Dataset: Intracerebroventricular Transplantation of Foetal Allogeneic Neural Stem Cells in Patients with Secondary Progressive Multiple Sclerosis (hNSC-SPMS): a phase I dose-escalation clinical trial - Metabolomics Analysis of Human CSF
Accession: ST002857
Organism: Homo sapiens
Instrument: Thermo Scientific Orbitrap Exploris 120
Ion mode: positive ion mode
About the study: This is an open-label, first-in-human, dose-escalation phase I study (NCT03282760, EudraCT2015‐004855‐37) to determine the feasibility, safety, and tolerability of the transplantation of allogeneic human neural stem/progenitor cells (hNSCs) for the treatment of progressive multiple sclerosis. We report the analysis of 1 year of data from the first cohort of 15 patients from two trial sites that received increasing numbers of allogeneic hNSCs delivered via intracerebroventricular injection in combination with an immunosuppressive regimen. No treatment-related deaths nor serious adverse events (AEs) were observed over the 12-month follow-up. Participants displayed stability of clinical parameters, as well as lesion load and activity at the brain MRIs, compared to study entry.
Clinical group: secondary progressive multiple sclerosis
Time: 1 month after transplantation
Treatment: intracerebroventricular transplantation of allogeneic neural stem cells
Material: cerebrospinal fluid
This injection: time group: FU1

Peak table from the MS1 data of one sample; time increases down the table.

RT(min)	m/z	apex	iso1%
2.87	818.214	4.2e5	-
2.87	543.102	3.9e5	-
2.87	147.064	3.5e5	-
2.87	389.112	3.5e5	-
2.87	168.055	3.5e5	-
2.87	150.044	3.4e5	-
2.87	139.908	2.7e5	-
2.87	300.061	2.7e5	-
2.87	871.181	2.7e5	-
2.87	282.051	2.5e5	-
2.87	241.074	2.3e5	-
2.87	147.066	2.0e5	-
2.88	322.078	7.2e5	-
2.88	73.046	6.3e5	-
2.88	617.091	4.8e5	-
2.88	879.188	3.8e5	79
2.88	191.071	2.9e5	-
2.88	281.046	2.6e5	-
2.88	217.105	2.6e5	-
2.88	838.839	2.2e5	-
2.88	207.032	1.4e5	-
2.88	504.107	4.7e5	-
2.88	87.092	4.7e5	-
2.88	299.079	3.9e5	-
2.88	169.052	2.1e5	-
2.88	545.097	1.7e5	-
2.88	67.041	1.1e5	-
2.88	541.144	6.0e5	-
2.88	374.104	5.2e5	-
2.88	568.191	2.9e5	-
2.88	102.128	2.8e5	-
2.89	877.189	5.7e5	77
2.90	540.125	4.0e5	-
2.90	872.181	2.6e5	-
2.90	247.167	2.5e5	-
2.90	873.179	2.3e5	-
2.90	711.128	2.3e5	73
2.90	465.128	2.2e5	-
2.90	118.086	2.0e5	-
2.90	721.185	1.8e5	-
2.90	270.978	1.7e5	-
2.90	593.158	1.2e5	-
2.90	727.123	3.1e5	-
2.90	709.168	2.1e5	-
2.90	808.583	1.6e5	-
2.90	174.128	1.2e5	-
2.90	729.121	1.0e5	-
2.90	635.130	9.8e4	-
2.90	849.110	9.7e4	-
2.91	294.939	7.0e5	-
2.91	80.948	8.0e4	-
2.91	413.091	5.4e4	-
2.91	218.920	9.6e4	-
2.91	635.880	4.1e4	-
2.92	113.071	4.2e5	-
2.92	523.383	5.0e4	-
2.92	683.544	3.5e5	45
2.92	421.254	3.5e5	20
2.92	234.132	1.6e5	-
2.92	703.867	3.8e4	-
2.92	490.870	3.8e4	-
2.93	634.876	3.2e5	-
2.93	770.851	2.2e5	-
2.93	239.237	1.9e5	16
2.93	358.244	1.7e5	49
2.93	770.437	8.5e4	46
2.93	254.645	4.6e4	-
2.93	736.858	3.9e4	-
2.93	906.826	9.0e4	-
2.93	188.000	4.8e4	-
2.93	378.757	4.5e4	-
2.94	785.147	7.3e5	62
2.94	727.123	3.2e5	60
2.94	124.087	3.1e5	-
2.94	83.060	2.6e5	-
2.94	163.098	1.2e5	-
2.94	447.100	1.1e5	-
2.94	651.125	6.8e4	50
2.94	145.985	3.7e5	-
2.94	669.156	3.4e5	53
2.94	635.130	2.4e5	51
2.94	917.153	2.0e5	77
2.94	299.062	1.6e5	-
2.94	248.059	1.2e5	-
2.94	780.191	9.3e4	-
2.94	876.268	8.8e4	55
2.94	322.078	6.4e4	-
2.94	730.210	5.9e4	-
2.94	308.026	5.8e4	-
2.94	373.081	5.1e4	-
2.94	789.121	3.8e4	-
2.95	355.070	4.8e5	-
2.95	582.208	2.8e5	46
2.95	355.282	2.6e5	18
2.95	732.225	2.2e5	61
2.95	781.188	1.9e5	68
2.95	731.132	1.6e5	66
2.95	488.109	1.3e5	-
2.95	725.123	1.3e5	56
2.95	878.284	1.3e5	-
2.95	877.189	1.3e5	72
2.95	879.285	1.2e5	73
2.95	213.142	8.7e4	-
2.95	357.067	8.5e4	-
2.95	228.956	8.2e4	-
2.95	540.147	8.0e4	-
2.95	581.114	6.3e4	-
2.95	777.233	6.1e4	-
2.95	81.053	4.6e4	-
2.95	630.175	4.2e4	-
2.95	582.114	4.2e4	-
2.95	430.089	3.8e4	-
2.95	403.233	5.6e5	22
2.95	121.966	4.6e5	-
2.95	118.086	2.0e5	-
2.95	130.159	1.5e5	-
2.95	912.197	1.4e5	75
2.95	627.119	8.7e4	59
2.95	329.160	7.6e4	-
2.95	499.905	6.6e4	42
2.95	88.076	6.4e4	-
2.95	812.617	6.3e4	-
2.95	100.112	5.9e4	-
2.95	412.093	5.2e4	-
2.95	466.128	5.1e4	-
2.95	116.144	4.5e4	-
2.95	176.106	4.2e4	-
2.96	124.087	6.0e5	-
2.96	113.071	5.3e5	-
2.96	83.060	3.9e5	-
2.96	871.181	1.5e5	67
2.96	101.071	9.7e4	-
2.96	161.082	6.3e4	-
2.96	179.093	6.2e4	-
2.96	125.071	5.0e4	-
2.96	153.113	4.4e4	-
2.96	148.087	4.3e4	-
2.96	123.964	2.9e5	-
2.96	174.128	1.3e5	-
2.96	105.954	1.1e5	-
2.96	776.232	9.4e4	-
2.96	363.930	8.2e4	-
2.96	261.131	6.9e4	-
2.96	609.880	4.6e4	-
2.96	630.193	4.2e4	-
2.96	778.232	4.0e4	-
2.97	89.507	1.6e5	-
2.97	575.106	1.6e5	55
2.97	840.158	1.4e5	79
2.97	145.979	9.3e4	-
2.97	676.865	6.9e4	-
2.97	489.106	4.7e4	-
2.97	247.167	3.3e5	15
2.97	709.167	2.0e5	-
2.97	75.100	5.1e4	-
2.97	633.456	4.9e4	-
2.97	165.113	4.2e4	-
2.97	124.087	3.9e5	-
2.97	83.060	2.6e5	-
2.97	556.860	8.4e4	-
2.97	88.112	7.3e4	-
2.97	597.117	7.2e4	57
2.97	422.882	5.3e4	-
2.97	798.204	5.1e4	-
2.97	153.139	4.5e4	-
2.97	376.319	4.4e4	-
2.98	619.099	6.0e5	44
2.98	145.986	4.7e5	-
2.98	614.143	3.3e5	49
2.98	102.128	2.6e5	-
2.98	103.955	2.4e5	-
2.98	111.020	1.7e5	-
2.98	135.003	1.5e5	-
2.98	687.167	1.4e5	65
2.98	794.207	1.4e5	-
2.98	589.429	1.2e5	33
2.98	431.917	1.1e5	-
2.98	802.161	8.8e4	45
2.98	584.474	7.0e4	-
2.98	481.157	6.6e4	-
2.98	229.141	4.6e4	-
2.98	431.068	4.2e4	-
2.98	109.522	4.2e4	-
2.98	127.087	3.8e4	-
2.98	171.149	5.8e4	-
2.99	472.902	2.2e5	-
2.99	795.206	1.4e5	-
2.99	796.205	1.2e5	-
2.99	744.852	9.7e4	-
2.99	170.096	8.7e4	-
2.99	692.835	6.9e4	-
2.99	790.248	4.9e4	-
2.99	799.162	3.2e5	65
2.99	545.403	2.2e5	33
2.99	540.448	1.4e5	30
2.99	357.049	5.7e4	-
2.99	110.522	5.6e4	-
2.99	474.940	5.3e4	-
2.99	597.202	4.5e4	-
2.99	147.977	4.2e4	-
